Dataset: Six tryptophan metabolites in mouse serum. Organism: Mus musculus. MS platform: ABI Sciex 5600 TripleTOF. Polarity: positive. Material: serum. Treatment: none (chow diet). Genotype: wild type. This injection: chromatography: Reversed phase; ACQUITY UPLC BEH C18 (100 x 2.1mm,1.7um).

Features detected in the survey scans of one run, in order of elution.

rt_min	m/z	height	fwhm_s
11.18	427.1555	2.0e2	16
11.18	149.0231	2.0e2	13
11.18	96.9603	2.0e2	85
11.22	251.1272	7.6e2	10
11.22	369.1892	3.5e2	21
11.22	376.2054	3.0e2	18
11.22	279.1574	1.4e2	18
11.27	243.1592	5.2e2	10
11.27	970.6933	3.3e2	8
11.27	502.2922	1.7e2	16
11.27	71.9285	1.3e2	47
11.31	413.2663	3.1e2	54
11.31	448.2661	2.3e2	13
11.40	311.1464	5.8e2	16
11.48	526.2854	1.3e2	13
11.53	441.2097	4.2e2	18
11.53	623.3934	2.7e2	23
11.53	829.5582	2.4e2	26
11.53	249.1479	1.9e2	13
11.53	269.1742	1.5e2	16
11.53	291.1546	9.9e1	13
11.57	473.3253	1.1e3	10
11.57	281.1730	3.7e2	23
11.57	309.1670	3.6e2	39
11.57	970.5867	2.3e2	47
11.57	351.1802	2.1e2	16
11.57	269.1339	2.0e2	26
11.57	236.1629	1.4e2	21
11.57	113.9618	1.1e2	18
11.57	149.0226	1.0e2	34
11.57	122.9636	9.4e1	23
11.61	497.3218	9.4e2	8
11.61	366.1400	2.5e2	21
11.66	237.1468	1.1e3	16
11.66	457.3295	1.0e3	8
11.66	277.1407	9.1e2	10
11.66	383.2033	5.8e2	21
11.66	755.4770	3.7e2	13
11.66	439.3198	3.3e2	26
11.66	343.2119	2.4e2	21
